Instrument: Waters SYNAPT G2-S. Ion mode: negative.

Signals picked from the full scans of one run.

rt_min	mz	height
3.80	310.172	4.0e2
3.93	491.319	5.3e2
3.93	245.987	4.2e2
4.03	505.312	8.6e2
4.03	941.564	5.8e2
4.08	913.511	8.4e3
4.08	962.570	4.1e2
4.28	465.285	1.3e3
4.28	788.916	4.5e2
4.41	356.154	1.2e3
4.46	962.569	4.6e2
4.61	239.132	5.3e2
4.66	555.140	2.2e4
4.66	283.263	1.3e4
4.66	155.883	4.1e3
4.66	248.962	3.7e3
4.66	157.881	3.6e3
4.66	255.235	3.3e3
4.66	281.248	3.2e3
4.66	154.983	1.6e3
4.66	309.142	1.5e3
4.66	204.976	1.4e3
4.66	236.109	1.4e3
4.66	658.357	1.3e3
4.66	297.241	1.3e3
4.66	379.258	1.3e3
4.66	134.875	1.3e3
4.66	271.227	1.2e3
4.66	132.878	1.1e3
4.66	491.335	8.9e2
4.66	159.878	8.6e2
4.66	409.297	8.3e2
4.66	197.969	7.8e2
4.66	279.233	7.8e2
4.66	253.219	7.6e2
4.66	221.160	7.5e2
4.66	295.226	7.0e2
4.66	497.311	6.8e2
4.66	377.262	6.4e2
4.66	211.102	6.4e2
4.66	152.987	6.2e2
4.66	103.988	6.1e2
4.66	397.320	5.9e2
4.66	224.807	5.9e2
4.66	344.129	5.4e2
4.66	291.158	5.4e2
4.66	369.292	5.3e2
4.66	316.944	5.2e2
4.66	136.873	5.0e2
4.66	277.145	5.0e2
4.66	226.805	5.0e2
4.66	616.314	5.0e2
4.66	569.305	4.9e2
4.66	311.219	4.6e2
4.66	544.283	4.6e2
4.66	311.292	4.6e2
4.66	348.946	4.5e2
4.66	361.156	4.4e2
4.66	411.333	4.4e2
4.66	167.116	4.4e2
4.66	479.351	4.1e2
4.66	269.249	4.0e2
4.66	220.151	3.7e2
4.66	315.250	3.7e2
4.66	327.251	3.7e2
4.66	267.159	3.6e2
4.66	612.356	3.6e2
4.95	970.531	2.0e3
5.05	962.567	4.6e2
5.15	839.422	3.8e2
5.43	949.596	4.1e2
5.58	950.595	4.3e2
5.68	1119.609	1.4e3
5.68	1117.596	1.2e3
6.06	740.439	9.3e2
6.06	201.044	4.9e2
6.16	715.423	6.4e2
6.21	1064.558	7.1e2
6.21	737.430	5.0e2
6.21	292.944	4.0e2
6.39	751.477	7.2e2
6.59	1189.646	1.4e3
6.65	776.487	1.3e3
6.82	941.563	5.9e2
6.98	852.510	6.9e2
7.03	802.499	1.3e3
7.08	967.580	4.4e2
7.23	805.348	5.3e2
7.23	207.074	4.3e2
7.23	828.511	3.9e2
7.46	736.427	9.4e2
7.71	598.471	3.7e2
8.04	353.136	4.5e2
8.09	1063.558	9.5e2
8.09	839.419	4.8e2
8.09	245.986	4.6e2
8.14	722.466	1.1e3
8.14	1064.575	4.9e2
8.14	791.440	3.8e2
8.14	267.145	3.6e2
